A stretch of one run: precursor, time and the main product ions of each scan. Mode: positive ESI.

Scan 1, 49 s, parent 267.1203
73.9774	5;
84.0809	7;
87.9854	5;
197.0121	8;
222.9889	7;
225.9549	7;
243.9671	17;
248.9731	7;
267.1198	100

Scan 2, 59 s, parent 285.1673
52.0338	2;
70.0653	4;
72.0811	3;
78.0218	2;
198.1123	3;
211.1531	3;
215.9510	3;
267.1576	8;
285.1662	100

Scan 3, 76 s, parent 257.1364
57.0706	5;
83.0493	12;
140.0677	9;
175.1187	9;
188.9571	5;
191.0813	6;
239.1257	9;
257.1357	100

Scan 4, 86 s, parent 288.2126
70.0654	13;
86.0965	12;
104.1069	6;
107.1127	5;
109.0710	5;
115.0867	14;
116.0706	9;
116.0899	6;
172.1070	6;
175.1191	11;
200.1290	7;
200.1469	8;
201.1314	14;
204.1527	10;
288.2103	100

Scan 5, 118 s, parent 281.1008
55.0184	28;
72.0808	17;
81.0337	21;
147.9526	17;
206.0567	30;
221.0802	27;
263.0912	47;
281.1003	100

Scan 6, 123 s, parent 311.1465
63.0520	4;
70.0655	4;
113.0097	4;
120.0807	4;
197.0801	10;
221.0805	10;
256.1148	4;
293.1360	9;
311.1461	100

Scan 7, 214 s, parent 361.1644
107.0493	16;
109.0647	11;
121.0648	12;
129.0696	12;
135.0803	13;
137.0594	13;
151.0755	21;
153.0545	13;
157.0649	19;
161.0598	19;
161.0964	11;
163.0754	15;
167.0703	59;
177.0909	11;
181.0860	81;
189.0910	63;
225.0905	11;
257.1174	15;
285.1129	28;
315.1228	16;
343.1541	11;
361.1619	100

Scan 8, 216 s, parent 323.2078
55.0547	11;
60.0560	7;
70.0654	28;
72.0811	5;
79.0544	26;
91.0542	4;
93.0699	31;
107.0855	5;
112.0869	12;
114.1026	5;
115.0866	9;
116.0706	10;
121.1011	14;
130.0975	4;
131.0854	7;
149.0960	14;
158.0924	32;
175.1189	29;
263.1755	5;
264.1592	9;
306.1811	14;
323.2097	100

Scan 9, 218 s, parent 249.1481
81.0701	7;
93.0701	7;
105.0698	8;
107.0855	9;
109.0648	6;
119.0857	7;
121.0644	7;
121.1012	7;
131.0860	6;
133.1012	9;
135.0804	7;
145.1013	6;
147.1167	7;
149.0962	6;
161.0961	6;
163.1116	14;
171.1169	7;
173.0962	6;
189.1276	13;
191.1069	10;
231.1371	9;
249.1467	100

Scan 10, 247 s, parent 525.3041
70.0656	5;
97.0652	5;
107.0855	5;
109.1016	6;
125.0959	11;
167.1073	6;
299.1372	11;
309.1664	5;
427.4141	5;
525.3079	100

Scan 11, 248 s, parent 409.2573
81.0701	6;
83.0492	5;
93.0698	7;
95.0492	5;
95.0855	7;
97.0647	6;
99.0440	13;
107.0854	8;
109.0649	7;
109.1014	6;
119.0855	8;
121.1014	7;
123.0805	9;
125.0962	13;
127.1119	6;
133.1012	6;
137.0961	7;
163.1116	5;
165.0905	9;
179.1070	5;
293.1345	6;
409.2568	100

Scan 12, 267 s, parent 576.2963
55.0547	3;
59.0496	4;
60.0448	33;
83.0854	3;
99.0438	4;
126.0215	7;
148.0038	100;
160.1330	4;
167.0114	3;
204.0307	7;
213.1126	8;
216.0939	3;
230.7683	3;
231.1230	7;
237.2888	3;
239.9455	3;
385.2259	5;
407.2937	11;
554.6558	4;
560.5875	4;
576.2946	11

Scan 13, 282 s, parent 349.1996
81.0700	7;
93.0697	10;
95.0491	7;
95.0854	8;
97.0647	7;
99.0439	11;
101.0597	6;
105.0700	8;
107.0856	10;
109.0647	9;
119.0854	9;
121.1010	8;
123.0805	7;
133.1009	8;
135.0803	8;
137.0961	6;
145.1009	7;
147.1167	7;
149.0961	8;
165.0907	6;
331.1891	10;
349.1985	100

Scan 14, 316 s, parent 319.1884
67.0546	5;
81.0700	13;
93.0699	8;
95.0854	13;
105.0700	7;
107.0854	13;
109.0647	5;
109.1010	10;
119.0854	6;
121.1008	7;
123.0803	5;
125.0960	6;
131.0856	6;
133.1009	6;
135.0802	7;
145.1006	7;
147.0802	7;
147.1169	7;
149.0960	8;
301.1790	8;
301.2150	6;
319.1848	100

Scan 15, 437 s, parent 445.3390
123.0052	3;
177.0288	19;
179.0678	91;
202.9712	5;
213.0292	3;
215.0439	3;
231.0394	9;
233.0914	5;
241.0228	3;
259.0341	69;
277.0451	5;
287.1017	22;
289.1181	5;
315.0967	100;
333.1071	28;
343.1647	33;
345.1792	5;
371.1594	24;
389.1699	97;
390.1730	3;
445.3393	57

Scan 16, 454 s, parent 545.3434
57.0704	4;
59.0265	3;
67.0544	4;
69.0703	5;
71.0858	4;
81.0699	5;
87.0203	3;
89.0598	12;
93.0699	4;
177.1119	4;
332.3436	3;
335.2200	11;
536.0132	4;
545.3378	100

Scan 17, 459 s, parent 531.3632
59.0048	2;
59.0081	3;
89.0598	4;
95.0855	4;
107.0854	3;
133.0853	3;
147.9473	3;
156.8438	3;
168.0636	3;
221.0027	4;
233.1150	100;
235.1304	10;
302.8744	3;
319.2247	16;
321.2400	47;
339.2527	7;
355.2585	33;
474.7815	4

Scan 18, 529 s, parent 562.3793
71.0855	7;
249.1095	23;
250.1133	10;
299.7639	7;
305.1346	11;
309.0753	9;
320.3011	6;
369.2410	7;
562.3782	100

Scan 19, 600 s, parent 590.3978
59.0496	7;
122.8821	4;
293.1419	4;
384.4383	4;
411.1192	5;
440.3574	5;
590.3989	100

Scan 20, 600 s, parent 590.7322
559.8889	17;
590.7349	100

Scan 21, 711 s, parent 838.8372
90.9767	39;
158.9639	59;
226.9516	100;
227.1023	3;
230.9746	3;
283.9323	3;
294.9413	3;
362.9276	14;
424.7327	4;
430.9138	8;
579.5278	3

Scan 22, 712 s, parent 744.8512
64.9778	49;
66.9432	2;
72.0694	3;
75.0050	2;
90.9766	6;
114.9612	3;
158.9647	5;
164.0351	3;
188.8858	3;
200.9521	100;
226.9528	7;
336.9275	25;
404.9139	6;
439.7241	3;
453.8047	3;
605.8682	3;
618.4918	3

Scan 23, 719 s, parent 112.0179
70.9421	100;
71.9405	5;
88.0043	5;
88.9524	58;
89.0019	45;
97.0095	3;
98.0072	25;
106.9629	14

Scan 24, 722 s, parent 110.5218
72.9373	8;
77.9989	17;
87.0040	100;
88.0042	12;
90.9476	6;
96.0092	6;
97.0095	5;
108.9582	3

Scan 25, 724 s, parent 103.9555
60.9868	6;
62.9294	40;
78.9972	15;
97.0076	100;
99.0031	7

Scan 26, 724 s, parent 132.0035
62.9294	28;
72.9374	100;
73.0287	6;
88.0042	27;
89.0020	11;
90.9032	30;
90.9476	65;
97.0091	17;
98.0072	7;
99.0032	31;
100.0241	2;
103.9554	3;
108.9139	3;
108.9582	19;
113.9636	67;
115.9638	5;
117.9595	2;
121.9661	26;
122.0191	61

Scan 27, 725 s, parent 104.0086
60.9869	5;
62.9294	31;
78.9972	15;
97.0076	100;
99.0032	7

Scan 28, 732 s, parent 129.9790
70.9420	12;
71.9296	8;
72.9374	3;
77.9989	11;
78.9972	4;
84.0807	2;
86.0063	4;
87.0040	100;
88.9525	21;
89.9399	6;
96.0093	12;
97.0076	27;
106.9629	6;
107.9502	10;
111.9682	10;
113.9635	27;
118.9673	3;
120.0234	5;
125.9610	17;
129.9785	4

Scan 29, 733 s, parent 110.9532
51.9405	10;
55.0548	4;
57.9350	2;
67.9352	8;
68.9431	2;
69.9338	23;
69.9431	5;
70.9421	22;
72.9373	5;
77.9991	4;
78.9984	3;
87.0041	57;
88.0042	100;
88.9523	10;
90.9475	2;
96.0093	6;
97.0095	69;
101.0249	2;
106.0148	4;
106.9632	3

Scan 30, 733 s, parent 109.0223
51.9405	3;
67.0545	4;
67.9352	100;
68.9353	2;
68.9430	7;
72.9373	7;
77.9989	2;
85.9455	4;
86.0064	19;
87.0041	27;
90.9477	5;
96.0095	3;
103.9557	2

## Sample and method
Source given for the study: environmental samples
Mass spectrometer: Q Exactive
Method: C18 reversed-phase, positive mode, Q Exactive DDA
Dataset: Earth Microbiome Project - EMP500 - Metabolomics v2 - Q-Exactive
